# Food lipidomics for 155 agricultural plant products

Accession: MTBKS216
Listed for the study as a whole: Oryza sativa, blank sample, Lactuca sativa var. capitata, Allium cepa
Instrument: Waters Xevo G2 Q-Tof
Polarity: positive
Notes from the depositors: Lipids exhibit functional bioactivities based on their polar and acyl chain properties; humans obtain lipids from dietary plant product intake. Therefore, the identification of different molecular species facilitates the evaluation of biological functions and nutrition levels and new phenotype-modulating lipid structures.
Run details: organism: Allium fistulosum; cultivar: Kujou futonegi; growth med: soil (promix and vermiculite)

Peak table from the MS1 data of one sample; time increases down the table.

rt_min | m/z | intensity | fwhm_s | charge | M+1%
10.09 | 760.782 | 6.2e2 | 2 | - | -
10.09 | 536.430 | 5.7e2 | 17 | - | -
10.09 | 960.878 | 3.6e2 | 2 | - | -
10.09 | 799.790 | 3.4e2 | 2 | - | -
10.09 | 926.851 | 3.3e2 | 1 | - | -
10.09 | 1017.946 | 3.0e2 | 3 | 1 | 55
10.10 | 759.801 | 1.0e3 | 2 | - | -
10.10 | 392.279 | 6.1e2 | 2 | - | -
10.10 | 537.435 | 4.1e2 | 2 | - | -
10.10 | 987.913 | 3.6e2 | 3 | - | -
10.10 | 873.573 | 3.3e2 | 3 | - | -
10.10 | 695.453 | 2.6e2 | 2 | - | -
10.10 | 885.808 | 6.3e2 | 2 | - | -
10.10 | 1026.902 | 5.4e2 | 2 | - | -
10.10 | 111.089 | 2.7e2 | 2 | - | -
10.10 | 907.502 | 2.6e2 | 3 | - | -
10.11 | 860.820 | 9.1e2 | 4 | - | -
10.11 | 872.582 | 7.6e2 | 1 | - | -
10.11 | 536.444 | 4.9e2 | 3 | - | -
10.11 | 171.152 | 3.7e2 | 1 | - | -
10.11 | 279.157 | 3.1e2 | 4 | - | -
10.11 | 835.857 | 3.0e2 | 1 | - | -
10.11 | 1148.872 | 2.9e2 | 2 | - | -
10.11 | 690.505 | 8.3e2 | 7 | - | -
10.11 | 1025.937 | 6.1e2 | 2 | 1 | 39
10.11 | 782.582 | 3.5e2 | 4 | - | -
10.12 | 171.147 | 4.9e2 | 3 | - | -
10.12 | 946.876 | 7.3e2 | 5 | 1 | 79
10.12 | 1463.159 | 5.4e2 | 4 | - | -
10.12 | 861.828 | 4.8e2 | 1 | - | -
10.12 | 118.086 | 4.6e2 | 4 | - | -
10.12 | 1192.018 | 2.7e2 | 2 | - | -
10.12 | 758.565 | 4.7e2 | 9 | 1 | 49
10.12 | 392.291 | 4.5e2 | 4 | - | -
10.12 | 951.843 | 3.4e2 | 2 | - | -
10.12 | 691.514 | 2.8e2 | 5 | - | -
10.13 | 872.566 | 8.2e2 | 3 | - | -
10.13 | 338.340 | 4.6e2 | 2 | - | -
10.13 | 947.895 | 3.5e2 | 5 | 1 | 64
10.13 | 167.039 | 2.6e2 | 2 | - | -
10.13 | 279.161 | 3.5e2 | 2 | - | -
10.13 | 939.873 | 3.2e2 | 2 | - | -
10.13 | 111.092 | 2.8e2 | 1 | - | -
10.14 | 1059.985 | 5.6e2 | 3 | - | -
10.14 | 1464.180 | 5.0e2 | 2 | - | -
10.14 | 241.204 | 3.1e2 | 2 | - | -
10.14 | 190.959 | 1.0e3 | 4 | - | -
10.15 | 976.884 | 6.4e2 | 2 | - | -
10.15 | 188.957 | 8.8e2 | 3 | - | -
10.15 | 861.805 | 6.0e2 | 2 | - | -
10.15 | 872.813 | 5.3e2 | 2 | - | -
10.15 | 1463.176 | 4.8e2 | 5 | - | -
10.15 | 715.503 | 4.5e2 | 2 | - | -
10.15 | 892.533 | 3.6e2 | 1 | - | -
10.15 | 167.029 | 3.2e2 | 3 | - | -
10.15 | 900.840 | 3.0e2 | 2 | - | -
10.15 | 716.512 | 4.0e2 | 2 | 1 | 39
10.15 | 884.802 | 2.9e2 | 2 | - | -
10.16 | 871.566 | 1.2e3 | 5 | - | -
10.16 | 991.847 | 3.6e2 | 1 | - | -
10.16 | 759.564 | 3.0e2 | 1 | - | -
10.16 | 985.904 | 3.4e2 | 1 | - | -
10.17 | 716.521 | 3.1e2 | 4 | - | -
10.18 | 976.902 | 6.7e2 | 3 | - | -
10.18 | 889.842 | 5.4e2 | 3 | - | -
10.18 | 908.841 | 3.0e2 | 2 | - | -
10.18 | 861.821 | 3.0e2 | 2 | - | -
10.18 | 688.496 | 2.9e2 | 3 | - | -
10.19 | 877.846 | 6.4e2 | 4 | - | -
10.19 | 782.563 | 4.6e2 | 3 | - | -
10.19 | 171.152 | 4.3e2 | 3 | - | -
10.19 | 279.158 | 3.7e2 | 3 | - | -
10.19 | 111.095 | 3.2e2 | 5 | - | -
10.19 | 797.779 | 2.9e2 | 2 | - | -
10.19 | 873.811 | 2.6e2 | 5 | - | -
10.19 | 1577.438 | 6.8e2 | 2 | - | -
10.19 | 899.838 | 6.0e2 | 4 | - | -
10.19 | 893.536 | 5.7e2 | 7 | - | -
10.19 | 620.640 | 3.1e2 | 2 | - | -
10.20 | 952.832 | 1.2e3 | 2 | - | -
10.20 | 878.850 | 7.7e2 | 2 | - | -
10.20 | 975.704 | 7.2e2 | 5 | 1 | 60
10.20 | 925.683 | 3.1e2 | 4 | - | -
10.20 | 927.690 | 7.2e2 | 2 | - | -
10.20 | 188.965 | 5.8e2 | 4 | - | -
10.20 | 908.850 | 4.2e2 | 3 | - | -
10.20 | 1464.158 | 3.9e2 | 4 | - | -
10.20 | 976.880 | 3.5e2 | 2 | - | -
10.20 | 839.831 | 3.3e2 | 2 | - | -
10.20 | 978.879 | 2.9e2 | 2 | - | -
10.20 | 928.872 | 7.9e2 | 2 | - | -
10.20 | 927.852 | 6.7e2 | 4 | - | -
10.20 | 714.515 | 6.0e2 | 2 | - | -
10.20 | 894.535 | 4.7e2 | 6 | - | -
10.20 | 929.864 | 3.8e2 | 2 | - | -
10.20 | 782.555 | 2.9e2 | 3 | - | -
10.21 | 991.857 | 1.1e3 | 4 | - | -
10.21 | 898.831 | 7.5e2 | 5 | - | -
10.21 | 207.161 | 6.7e2 | 2 | - | -
10.21 | 1039.704 | 5.6e2 | 2 | - | -
10.21 | 796.761 | 3.2e2 | 3 | - | -
10.21 | 695.464 | 2.8e2 | 3 | - | -
10.21 | 873.576 | 2.7e2 | 2 | - | -
10.21 | 900.872 | 2.7e2 | 3 | - | -
10.21 | 673.470 | 4.1e2 | 2 | - | -
10.21 | 279.165 | 3.8e2 | 5 | - | -
10.21 | 129.100 | 3.1e2 | 3 | - | -
10.21 | 927.657 | 2.8e2 | 2 | - | -
10.22 | 1572.401 | 1.4e3 | 2 | - | -
10.22 | 636.641 | 4.2e2 | 3 | 1 | 52
10.22 | 691.486 | 4.1e2 | 1 | - | -
10.22 | 908.880 | 3.4e2 | 3 | - | -
10.22 | 977.885 | 3.2e2 | 2 | - | -
10.22 | 1042.713 | 2.9e2 | 2 | - | -
10.22 | 619.623 | 3.7e2 | 3 | - | -
10.22 | 1041.681 | 3.2e2 | 3 | - | -
10.23 | 912.855 | 5.6e2 | 2 | - | -
10.23 | 900.832 | 8.4e2 | 1 | - | -
10.23 | 758.566 | 5.1e2 | 3 | - | -
10.23 | 129.104 | 4.4e2 | 3 | - | -
10.23 | 913.828 | 3.2e2 | 2 | - | -
10.23 | 620.615 | 2.9e2 | 2 | - | -
10.24 | 338.342 | 7.4e2 | 3 | - | -
10.24 | 1010.883 | 6.5e2 | 4 | - | -
10.24 | 871.580 | 1.1e3 | 3 | - | -
10.24 | 1041.714 | 5.0e2 | 2 | - | -
10.24 | 993.851 | 3.6e2 | 2 | - | -
10.24 | 953.848 | 2.8e2 | 6 | - | -
10.24 | 1010.910 | 9.0e2 | 4 | - | -
10.24 | 1579.393 | 4.0e2 | 2 | - | -
10.24 | 913.854 | 3.9e2 | 1 | - | -
10.24 | 338.348 | 3.4e2 | 4 | - | -
10.25 | 928.857 | 4.5e2 | 2 | - | -
10.25 | 858.781 | 3.3e2 | 1 | - | -
10.25 | 149.932 | 9.8e2 | 6 | - | -
10.25 | 207.154 | 4.4e2 | 4 | - | -
10.25 | 167.039 | 4.1e2 | 2 | - | -
10.26 | 1011.907 | 6.7e2 | 5 | 1 | 44
10.26 | 241.199 | 3.6e2 | 3 | - | -
10.26 | 872.581 | 9.4e2 | 6 | - | -
10.26 | 536.437 | 5.6e2 | 2 | 1 | 35
10.26 | 688.496 | 5.2e2 | 3 | - | -
10.26 | 1010.921 | 5.0e2 | 4 | - | -
10.26 | 912.849 | 4.8e2 | 1 | - | -
10.27 | 714.508 | 6.8e2 | 2 | - | -
10.27 | 712.480 | 3.8e2 | 3 | - | -
10.27 | 1577.434 | 1.0e3 | 2 | - | -
10.27 | 991.854 | 4.6e2 | 2 | - | -
10.27 | 878.860 | 3.7e2 | 1 | - | -
10.27 | 139.123 | 3.2e2 | 3 | - | -
10.27 | 1578.405 | 8.1e2 | 4 | 1 | 66
10.27 | 171.151 | 5.1e2 | 4 | - | -
10.28 | 973.886 | 3.1e2 | 2 | - | -
10.28 | 784.583 | 2.7e2 | 3 | - | -
10.28 | 756.551 | 2.7e2 | 3 | - | -
10.29 | 972.904 | 4.6e2 | 2 | - | -
10.29 | 129.102 | 3.8e2 | 2 | - | -
10.29 | 934.893 | 3.7e2 | 2 | - | -
10.29 | 758.554 | 3.5e2 | 2 | - | -
10.29 | 871.551 | 1.3e3 | 2 | - | -
10.29 | 1572.440 | 1.0e3 | 2 | - | -
10.29 | 536.425 | 6.4e2 | 2 | - | -
10.30 | 873.569 | 2.8e2 | 5 | - | -
10.30 | 1577.412 | 7.7e2 | 2 | - | -
10.30 | 241.206 | 4.0e2 | 4 | - | -
10.31 | 894.550 | 4.3e2 | 3 | - | -
10.31 | 199.172 | 3.0e2 | 2 | - | -
10.31 | 147.932 | 9.6e2 | 14 | - | -
10.31 | 1574.476 | 6.3e2 | 3 | - | -
10.31 | 279.158 | 4.8e2 | 3 | - | -
10.31 | 759.566 | 3.8e2 | 3 | - | -
10.31 | 167.033 | 3.6e2 | 5 | - | -
10.31 | 689.490 | 3.3e2 | 2 | - | -
10.32 | 871.578 | 1.3e3 | 2 | - | -
10.32 | 1577.446 | 3.9e2 | 3 | - | -
10.32 | 130.053 | 3.3e2 | 5 | - | -
10.32 | 998.890 | 2.9e2 | 3 | - | -
10.32 | 895.536 | 3.7e2 | 2 | - | -
10.32 | 1002.940 | 3.3e2 | 2 | - | -
10.33 | 663.702 | 6.7e2 | 1 | - | -
10.33 | 666.713 | 1.6e3 | 7 | - | -
10.33 | 171.149 | 3.9e2 | 1 | - | -
10.33 | 688.512 | 2.9e2 | 2 | - | -
10.34 | 680.727 | 4.0e2 | 1 | - | -
10.34 | 169.136 | 3.0e2 | 5 | - | -
10.34 | 858.797 | 7.3e2 | 4 | - | -
10.34 | 649.682 | 4.4e2 | 7 | - | -
10.34 | 338.332 | 4.1e2 | 3 | - | -
10.34 | 1001.935 | 2.8e2 | 3 | - | -
10.34 | 207.162 | 2.7e2 | 10 | - | -
10.35 | 871.569 | 1.0e3 | 5 | 1 | 81
10.35 | 129.100 | 5.2e2 | 4 | - | -
10.35 | 1002.922 | 4.0e2 | 9 | - | -
10.35 | 1001.914 | 3.2e2 | 6 | - | -
10.36 | 967.900 | 1.3e3 | 3 | - | -
10.36 | 667.714 | 1.1e3 | 6 | - | -
10.36 | 649.691 | 4.5e2 | 6 | - | -
10.36 | 167.036 | 3.3e2 | 11 | - | -
10.36 | 758.548 | 3.3e2 | 5 | - | -
10.37 | 666.702 | 1.5e3 | 6 | - | -
10.37 | 1015.725 | 1.2e3 | 5 | - | -
10.37 | 1207.073 | 7.2e2 | 4 | - | -
10.37 | 932.828 | 5.3e2 | 3 | - | -
10.37 | 714.527 | 4.0e2 | 5 | - | -
10.37 | 955.912 | 2.8e2 | 7 | - | -
10.39 | 190.959 | 9.8e2 | 21 | - | -
10.39 | 681.635 | 7.0e2 | 5 | - | -
10.39 | 930.901 | 4.1e2 | 8 | - | -
10.39 | 931.816 | 2.9e2 | 7 | - | -
10.39 | 1247.064 | 2.7e2 | 6 | - | -
10.40 | 891.792 | 1.5e3 | 7 | - | -
10.40 | 912.858 | 1.4e3 | 3 | - | -
10.40 | 1016.738 | 1.2e3 | 4 | 1 | 94
10.40 | 241.200 | 4.3e2 | 5 | - | -
10.41 | 968.893 | 1.6e3 | 7 | 1 | 37
10.41 | 892.795 | 1.5e3 | 6 | - | -
10.41 | 614.567 | 1.1e3 | 6 | - | -
10.41 | 862.847 | 5.8e2 | 6 | - | -
10.41 | 900.838 | 4.6e2 | 7 | - | -
10.43 | 630.602 | 7.8e2 | 7 | - | -
10.43 | 716.515 | 4.5e2 | 5 | - | -
10.43 | 631.586 | 4.4e2 | 4 | - | -
10.43 | 957.878 | 4.1e2 | 6 | - | -
10.43 | 907.742 | 2.7e2 | 6 | - | -
10.44 | 900.853 | 7.1e2 | 8 | 1 | 56
10.44 | 688.487 | 4.0e2 | 7 | - | -
10.44 | 942.887 | 3.0e2 | 8 | - | -
10.46 | 914.864 | 1.6e3 | 7 | 1 | 43
10.47 | 871.594 | 7.6e2 | 10 | - | -
10.47 | 987.907 | 3.5e2 | 8 | - | -
10.47 | 942.867 | 3.2e2 | 9 | 1 | 47
10.48 | 894.515 | 3.9e2 | 6 | - | -
10.48 | 782.564 | 3.1e2 | 14 | - | -
10.49 | 858.813 | 3.5e2 | 7 | - | -
10.51 | 279.157 | 3.8e2 | 3 | - | -
10.51 | 391.281 | 1.4e3 | 2 | - | -
10.51 | 392.289 | 5.7e2 | 8 | - | -
10.51 | 1221.028 | 3.8e2 | 2 | - | -
10.51 | 171.151 | 3.1e2 | 3 | - | -
10.51 | 1205.104 | 2.9e2 | 2 | - | -
10.51 | 1221.089 | 2.7e2 | 3 | - | -
10.51 | 866.865 | 3.2e2 | 4 | - | -
10.52 | 987.926 | 5.4e2 | 3 | - | -
10.52 | 129.102 | 4.6e2 | 5 | - | -
10.52 | 551.560 | 3.6e2 | 4 | - | -
10.52 | 714.496 | 6.7e2 | 4 | - | -
10.52 | 975.715 | 4.5e2 | 3 | - | -
10.52 | 167.032 | 3.7e2 | 2 | - | -
10.53 | 871.578 | 1.2e3 | 5 | - | -
10.53 | 338.342 | 5.0e2 | 2 | - | -
10.53 | 908.544 | 3.6e2 | 2 | - | -
10.53 | 893.567 | 2.6e2 | 3 | - | -
10.53 | 147.931 | 1.1e3 | 3 | - | -
10.53 | 1220.045 | 7.6e2 | 5 | - | -
10.53 | 871.556 | 6.1e2 | 3 | - | -
10.53 | 979.886 | 3.9e2 | 2 | - | -
10.53 | 118.086 | 3.7e2 | 18 | - | -
10.53 | 1005.964 | 3.4e2 | 2 | - | -
10.53 | 894.543 | 3.2e2 | 3 | - | -
10.53 | 695.465 | 3.0e2 | 3 | - | -
10.53 | 575.499 | 2.7e2 | 2 | - | -
10.53 | 1222.029 | 2.6e2 | 3 | - | -
10.54 | 805.833 | 7.2e2 | 7 | - | -
10.54 | 1206.082 | 4.1e2 | 2 | - | -
10.54 | 758.566 | 4.0e2 | 4 | - | -
10.54 | 928.881 | 4.0e2 | 1 | - | -
10.54 | 938.859 | 2.8e2 | 2 | - | -
10.54 | 872.583 | 8.6e2 | 12 | 1 | 39
10.54 | 1013.916 | 6.6e2 | 1 | - | -
10.54 | 1260.041 | 2.7e2 | 3 | - | -
10.54 | 939.856 | 2.7e2 | 2 | - | -
10.54 | 805.860 | 1.1e3 | 2 | - | -
10.54 | 986.895 | 8.5e2 | 2 | - | -
10.54 | 806.826 | 7.8e2 | 2 | - | -
10.54 | 1219.052 | 6.0e2 | 5 | - | -
10.54 | 987.934 | 3.6e2 | 1 | - | -
10.55 | 391.285 | 1.5e3 | 3 | - | -
10.55 | 893.549 | 7.5e2 | 5 | - | -
10.55 | 536.433 | 4.9e2 | 15 | - | -
10.55 | 979.905 | 4.0e2 | 2 | - | -
10.55 | 130.048 | 3.4e2 | 2 | - | -
10.55 | 978.913 | 3.1e2 | 5 | - | -
10.56 | 987.908 | 3.2e2 | 3 | - | -
10.56 | 715.512 | 3.0e2 | 4 | - | -
10.56 | 1219.032 | 7.6e2 | 3 | - | -
10.56 | 1013.941 | 6.7e2 | 3 | 1 | 55
10.56 | 688.490 | 6.0e2 | 4 | - | -
10.56 | 1012.942 | 4.6e2 | 5 | - | -
10.56 | 207.157 | 4.1e2 | 2 | - | -
10.56 | 338.346 | 3.2e2 | 4 | - | -
10.57 | 1012.925 | 7.3e2 | 4 | - | -
10.57 | 392.283 | 4.1e2 | 2 | - | -
10.57 | 926.895 | 3.3e2 | 3 | - | -
10.58 | 927.869 | 5.5e2 | 2 | - | -
10.58 | 758.587 | 2.9e2 | 2 | - | -
10.58 | 689.488 | 2.7e2 | 6 | - | -
10.58 | 1221.037 | 4.3e2 | 4 | - | -
10.58 | 279.163 | 4.1e2 | 6 | - | -
10.58 | 241.205 | 4.1e2 | 1 | - | -
10.58 | 824.803 | 5.3e2 | 2 | - | -
10.58 | 1005.952 | 4.0e2 | 2 | - | -
10.58 | 1056.780 | 3.8e2 | 2 | - | -
10.59 | 149.025 | 1.2e3 | 3 | - | -
10.59 | 167.036 | 8.2e2 | 3 | - | -
10.59 | 886.850 | 4.8e2 | 2 | 1 | 51
10.59 | 129.103 | 1.0e3 | 1 | - | -
10.59 | 139.121 | 3.2e2 | 2 | - | -
10.60 | 1205.061 | 9.6e2 | 2 | - | -
10.60 | 338.338 | 3.1e2 | 2 | - | -
10.60 | 1007.930 | 6.7e2 | 4 | - | -
10.60 | 782.570 | 4.6e2 | 2 | - | -
10.60 | 1057.778 | 3.5e2 | 2 | - | -
10.61 | 1013.927 | 7.5e2 | 1 | - | -
10.61 | 171.134 | 3.5e2 | 3 | - | -
10.61 | 171.152 | 3.4e2 | 2 | - | -
10.61 | 391.286 | 1.4e3 | 3 | - | -
10.61 | 1055.760 | 3.7e2 | 3 | - | -
10.61 | 167.030 | 3.6e2 | 3 | - | -
10.61 | 975.921 | 2.7e2 | 2 | - | -
10.61 | 1205.083 | 7.1e2 | 3 | - | -
10.61 | 758.573 | 4.8e2 | 2 | - | -
10.61 | 978.889 | 4.3e2 | 2 | - | -
10.62 | 688.505 | 4.4e2 | 2 | - | -
10.63 | 149.026 | 7.3e2 | 2 | - | -
10.63 | 207.160 | 7.0e2 | 1 | - | -
10.63 | 427.377 | 3.7e2 | 5 | - | -
10.63 | 129.103 | 3.9e2 | 9 | - | -
10.63 | 338.337 | 3.1e2 | 7 | - | -
10.64 | 147.933 | 7.6e2 | 14 | - | -
10.64 | 716.516 | 3.4e2 | 4 | - | -
10.64 | 758.560 | 2.8e2 | 4 | - | -
10.64 | 876.842 | 6.1e2 | 3 | - | -
10.64 | 392.290 | 3.7e2 | 4 | - | -
10.65 | 620.626 | 4.7e2 | 2 | - | -
10.66 | 906.900 | 8.0e2 | 2 | - | -
10.66 | 874.838 | 5.4e2 | 4 | - | -
10.66 | 1015.734 | 3.9e2 | 7 | - | -
10.67 | 928.879 | 9.2e2 | 5 | - | -
10.67 | 688.493 | 4.3e2 | 6 | - | -
10.67 | 681.629 | 3.5e2 | 4 | - | -
10.68 | 1017.758 | 6.8e2 | 3 | - | -
10.68 | 167.036 | 5.6e2 | 3 | - | -
10.68 | 1058.797 | 4.1e2 | 4 | - | -
10.68 | 886.786 | 3.6e2 | 2 | - | -
10.68 | 885.763 | 3.1e2 | 2 | - | -
10.69 | 1127.058 | 1.4e3 | 8 | 1 | 96
10.69 | 956.736 | 7.3e2 | 6 | - | -
10.69 | 886.840 | 4.5e2 | 3 | - | -
10.69 | 1018.744 | 3.9e2 | 4 | - | -
10.69 | 957.722 | 3.5e2 | 7 | - | -
10.69 | 937.895 | 3.4e2 | 7 | - | -
10.69 | 1016.732 | 2.6e2 | 3 | - | -
10.70 | 870.807 | 8.8e2 | 6 | - | -
10.70 | 1069.752 | 6.1e2 | 3 | - | -
10.70 | 893.538 | 5.8e2 | 5 | - | -
10.70 | 690.509 | 5.3e2 | 7 | - | -
10.70 | 878.867 | 4.8e2 | 5 | 1 | 62
10.70 | 869.778 | 4.7e2 | 5 | - | -
10.70 | 981.876 | 4.4e2 | 10 | - | -
10.70 | 892.889 | 4.1e2 | 7 | - | -
10.70 | 1215.923 | 4.0e2 | 3 | 1 | 82
10.70 | 689.489 | 2.7e2 | 4 | - | -
10.71 | 953.720 | 1.3e3 | 5 | 1 | 63
10.71 | 907.889 | 1.1e3 | 7 | 1 | 50
10.71 | 867.832 | 7.4e2 | 4 | - | -
10.71 | 892.903 | 3.2e2 | 6 | - | -
10.71 | 125.109 | 2.7e2 | 3 | - | -
10.71 | 190.954 | 7.9e2 | 3 | - | -
10.71 | 1217.932 | 5.0e2 | 4 | - | -
10.71 | 892.868 | 4.1e2 | 4 | - | -
10.71 | 279.160 | 3.4e2 | 5 | - | -
10.73 | 1019.881 | 9.9e2 | 8 | - | -
10.73 | 637.640 | 7.3e2 | 7 | - | -
10.73 | 1019.921 | 5.6e2 | 7 | - | -
10.73 | 1021.924 | 3.8e2 | 2 | - | -
10.74 | 1020.903 | 1.0e3 | 7 | - | -
10.74 | 714.505 | 5.4e2 | 10 | - | -
10.74 | 1039.951 | 4.2e2 | 5 | - | -
10.75 | 1067.723 | 3.2e2 | 4 | - | -
10.75 | 858.788 | 3.1e2 | 5 | - | -
10.75 | 716.535 | 3.1e2 | 4 | - | -
10.76 | 691.509 | 3.0e2 | 7 | - | -
10.77 | 872.567 | 1.1e3 | 7 | 1 | 30
10.77 | 783.569 | 8.3e2 | 4 | - | -
10.77 | 760.582 | 7.6e2 | 3 | - | -
10.77 | 756.553 | 5.9e2 | 2 | 1 | 49
10.77 | 536.428 | 5.7e2 | 6 | - | -
10.77 | 914.887 | 4.5e2 | 4 | 1 | 64
10.77 | 780.561 | 4.0e2 | 4 | - | -
10.77 | 1234.098 | 2.7e2 | 2 | - | -
10.77 | 873.596 | 2.7e2 | 3 | - | -
10.77 | 391.284 | 1.5e3 | 13 | - | -
10.77 | 892.548 | 5.4e2 | 2 | - | -
10.77 | 536.436 | 5.1e2 | 9 | - | -
10.77 | 207.161 | 3.4e2 | 3 | - | -
10.77 | 575.495 | 2.8e2 | 3 | - | -
10.77 | 427.372 | 2.8e2 | 4 | - | -
10.80 | 688.479 | 6.0e2 | 3 | - | -
10.80 | 782.568 | 5.5e2 | 4 | - | -
10.80 | 894.544 | 3.7e2 | 11 | - | -
